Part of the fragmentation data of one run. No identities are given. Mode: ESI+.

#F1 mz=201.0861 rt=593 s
157.053 20
152.883 6
136.929 7
118.920 7
113.028 100
111.012 17
100.970 6
84.993 10
82.977 6
70.978 3

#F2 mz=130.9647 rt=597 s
130.963 40
113.026 4
101.042 12
98.984 8
87.043 5
85.967 16
84.959 100
73.066 13
57.068 6

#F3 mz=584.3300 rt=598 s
584.331 100
582.508 1
582.426 7
581.413 4
553.317 2
552.895 3
528.675 6
429.926 6
405.235 4
233.914 2

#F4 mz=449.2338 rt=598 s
449.237 100
398.857 4
378.196 16
360.185 8
332.191 4
246.123 14
196.133 5
191.064 5
170.061 4
153.129 4

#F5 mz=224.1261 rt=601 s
206.940 40
206.024 46
181.110 56
136.075 32
131.024 40
108.070 52
91.053 41
84.957 100
59.047 51
57.069 47

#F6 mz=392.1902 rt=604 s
392.191 100
375.191 15
370.168 15
352.054 17
348.157 38
335.113 28
277.094 37
233.072 26
209.116 12
189.042 39

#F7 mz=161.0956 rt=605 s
133.066 57
132.904 49
131.010 100
117.001 47
115.053 50
101.058 22
97.003 59
87.042 37
84.958 60
56.963 72

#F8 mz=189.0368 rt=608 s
170.987 53
161.094 24
145.040 42
143.017 20
132.074 15
128.006 65
112.972 48
92.957 51
84.957 100
55.015 68

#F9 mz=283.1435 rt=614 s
283.141 100
273.893 6
260.030 3
251.073 4
251.029 4
251.005 10
250.963 6
222.924 3
202.110 8
195.109 2

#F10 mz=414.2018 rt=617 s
414.200 65
392.685 20
392.188 100
383.682 15
277.096 22
275.074 10
259.081 10
233.067 46
162.040 15
102.066 18

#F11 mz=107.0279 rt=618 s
107.028 100
105.013 16
93.012 7
77.017 24
76.996 5
75.001 1
59.006 3

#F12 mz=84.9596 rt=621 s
84.959 100
56.964 19
55.054 28

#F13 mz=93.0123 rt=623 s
93.012 100
84.961 14
78.958 5
75.039 2
75.003 43
62.999 13
60.949 6

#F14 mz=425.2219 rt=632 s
425.221 100
418.733 1
417.244 8
399.150 3
365.133 1
302.186 1
237.110 2
89.057 1

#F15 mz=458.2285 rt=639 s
458.225 100
436.210 16
435.155 23
414.201 38
370.165 33
361.164 14
326.154 35
233.070 28
89.056 23
86.094 14

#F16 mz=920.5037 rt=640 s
920.502 100
918.982 10
918.497 4
918.384 13
918.309 5
917.576 5
911.868 5
902.825 5
790.790 5
523.819 4

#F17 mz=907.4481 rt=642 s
905.828 76
905.660 51
905.409 59
905.340 100
896.496 51
882.489 51
879.211 51
826.648 51
778.991 51
770.254 51

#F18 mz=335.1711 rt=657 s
335.168 65
321.124 17
277.092 64
249.118 53
240.105 21
228.158 23
196.083 41
131.053 70
89.058 100
71.047 37

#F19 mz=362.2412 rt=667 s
362.239 54
353.233 16
352.740 49
352.238 100
343.729 16
343.235 30
272.123 14
249.158 12
231.146 14
55.055 19

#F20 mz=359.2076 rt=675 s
353.192 67
352.864 100
326.994 47
244.149 73
243.147 82
199.125 79
188.103 79
177.117 49
166.090 58
133.051 30

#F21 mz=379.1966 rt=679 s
379.198 100
365.145 4
284.139 7
262.104 4
231.107 5
189.042 3
174.068 3
129.052 4
89.062 6
62.037 5

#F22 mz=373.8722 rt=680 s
373.873 100
370.945 1
367.207 2
353.677 2
342.715 2
339.194 2
279.820 1
199.096 2
191.051 1
155.067 1

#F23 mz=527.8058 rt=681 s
177.112 22
166.086 16
144.078 16
134.087 11
133.086 43
117.089 21
90.064 10
89.059 100
87.042 13
67.013 44

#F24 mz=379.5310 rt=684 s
375.019 3
373.895 100
371.874 42
361.195 19
359.216 10
346.209 9
261.886 7
208.130 12
178.115 10

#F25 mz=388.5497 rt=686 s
382.880 18
382.213 29
309.163 33
301.838 20
293.827 18
265.125 17
243.123 43
220.114 38
177.113 20
133.086 100

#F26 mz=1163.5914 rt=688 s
1162.008 97
1160.580 99
1159.577 96
1157.905 67
1157.055 96
1156.002 100
1148.166 69
1093.361 99
1061.133 96
894.102 71

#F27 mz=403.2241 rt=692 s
403.225 100
397.218 3
397.151 2
396.890 6
310.141 3
254.138 2
243.147 1
221.137 2
221.102 3
210.115 2

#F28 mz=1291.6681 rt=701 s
1291.677 100
1289.522 6
1288.853 6
1287.703 6
1285.998 4
1245.654 7
1148.629 2
1110.288 6
782.501 3
609.859 5

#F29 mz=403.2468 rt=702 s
403.246 100
287.176 5
266.164 2
265.166 5
243.150 4
221.138 14
199.124 3
155.097 2
133.084 2
102.068 2

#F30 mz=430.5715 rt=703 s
196.084 37
177.112 16
174.070 42
166.088 12
152.060 15
133.085 54
131.058 87
130.040 17
89.060 100
86.019 22

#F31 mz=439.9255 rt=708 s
439.926 100
433.267 1
403.246 1
287.162 1
221.140 1
177.112 1
155.099 2
133.084 1
122.063 1
89.056 1

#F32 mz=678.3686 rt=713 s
678.360 100
661.957 5
650.208 5
648.894 28
648.392 42
625.887 4
593.244 5
427.766 4
133.084 7
89.059 5

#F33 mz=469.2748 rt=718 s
469.276 100
462.951 1
439.924 2
345.870 1
298.164 2
287.170 1
177.111 1
155.098 2
133.086 3
89.059 1

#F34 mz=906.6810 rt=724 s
906.678 100
905.102 8
901.111 8
892.372 8
884.944 8
862.053 8
849.248 8
837.407 8
777.687 8
739.466 8

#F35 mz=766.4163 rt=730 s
766.412 100
763.550 2
761.907 4
757.954 3
736.942 11
736.444 20
734.555 4
723.678 4
714.788 3
697.352 2

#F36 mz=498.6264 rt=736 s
320.166 7
221.135 9
177.112 28
144.075 12
133.086 38
102.067 7
89.059 100
73.065 9
73.026 9
67.015 21

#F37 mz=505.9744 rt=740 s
505.976 100
331.701 2
294.854 2
265.162 2
243.154 4
221.138 3
199.123 3
177.112 5
155.095 2
133.085 2

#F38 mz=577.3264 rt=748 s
577.326 100
570.652 1
568.123 2
548.310 1
547.972 1
527.635 1
292.821 1
262.129 2
133.083 1
117.092 1

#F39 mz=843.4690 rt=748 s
843.469 100
841.794 2
841.735 1
841.608 4
716.047 1
641.875 2
523.254 3
271.152 2
231.121 2
89.058 5

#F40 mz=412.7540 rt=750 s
412.754 100
309.187 8
279.840 7
265.164 8
243.151 6
221.140 7
199.125 9
177.110 13
133.088 8
89.059 6

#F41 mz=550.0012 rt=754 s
550.003 100
327.206 2
309.689 2
287.176 2
265.163 6
243.150 4
221.140 7
175.092 2
133.088 4
89.059 3

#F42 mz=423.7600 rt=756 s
423.760 100
353.881 4
309.188 3
266.161 3
265.161 9
243.153 6
221.138 6
177.113 6
133.085 5
124.080 3

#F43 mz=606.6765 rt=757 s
606.677 100
592.336 2
586.676 3
571.322 1
565.400 1
277.808 2
265.163 1
232.124 1
178.111 1
133.083 1

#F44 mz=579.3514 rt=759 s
579.352 100
507.306 1
463.782 2
419.254 1
265.162 2
243.150 3
221.137 2
133.084 3
89.058 4
87.042 2

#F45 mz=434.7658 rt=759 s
434.767 100
364.223 3
309.187 5
294.854 3
243.153 7
221.139 3
177.109 3
155.100 3
133.085 7
124.081 3

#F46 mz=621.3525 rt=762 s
262.124 11
196.080 12
177.110 17
175.086 13
174.072 12
133.084 63
131.059 31
117.090 10
89.060 100
73.064 9

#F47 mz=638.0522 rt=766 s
638.053 100
550.279 1
500.311 1
463.275 1
265.166 3
243.149 2
177.111 3
133.087 3
124.082 1
89.060 1

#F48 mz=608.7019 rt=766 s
608.703 100
579.352 2
560.477 2
265.163 4
243.155 3
235.812 2
221.138 4
199.122 3
177.117 2
133.087 2

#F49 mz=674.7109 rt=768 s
674.710 100
668.706 2
668.379 1
668.044 1
653.145 2
646.144 1
568.445 1
463.285 1
254.139 2
89.060 1

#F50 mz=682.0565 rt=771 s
682.059 100
677.275 1
675.370 1
667.366 1
607.864 1
323.843 1
280.158 1
254.142 1
144.075 1
133.085 1

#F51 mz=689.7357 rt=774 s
689.735 100
685.141 2
676.057 1
660.061 1
613.415 2
272.827 1
265.165 2
221.134 2
155.099 1
87.041 1

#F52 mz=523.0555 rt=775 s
523.057 100
518.301 3
517.796 3
279.841 3
244.153 2
221.138 4
177.111 3
168.102 3
133.084 3
102.065 2

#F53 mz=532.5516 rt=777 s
532.559 100
528.548 5
528.308 3
528.040 3
517.551 5
287.175 2
233.787 2
219.116 3
155.100 2
133.085 3

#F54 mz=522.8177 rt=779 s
522.819 100
470.937 2
441.272 2
353.215 2
265.164 2
243.151 5
221.140 4
155.101 4
146.095 2
133.084 4

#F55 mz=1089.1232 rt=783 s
1089.122 100
1086.354 1
980.171 1
882.502 1
267.178 1
87.919 1

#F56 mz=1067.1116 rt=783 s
1067.110 100
1063.480 2
1059.832 1
932.645 1

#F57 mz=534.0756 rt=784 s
534.077 100
419.249 4
397.243 6
309.189 4
265.167 3
243.150 4
221.141 3
133.085 4
89.061 3
73.066 3

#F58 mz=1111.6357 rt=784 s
1111.639 100
1108.900 2

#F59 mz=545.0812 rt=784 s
545.081 100
540.061 2
376.234 2
297.351 2
287.181 2
265.165 2
243.151 3
221.137 2
177.114 2
133.084 4

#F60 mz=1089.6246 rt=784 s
1089.625 100
1069.499 2

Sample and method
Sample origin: Mus musculus
Acquired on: 6545 Q-TOF LC/MS
Latitude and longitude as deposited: 40.00 N, 83.02 W
Extract: chloroform-methanol-water (1:3:1)
Health: ARDS
Material: bronchoalveolar lavage fluid
Treatment: ARDS, engineered EVs (IL10)
Study: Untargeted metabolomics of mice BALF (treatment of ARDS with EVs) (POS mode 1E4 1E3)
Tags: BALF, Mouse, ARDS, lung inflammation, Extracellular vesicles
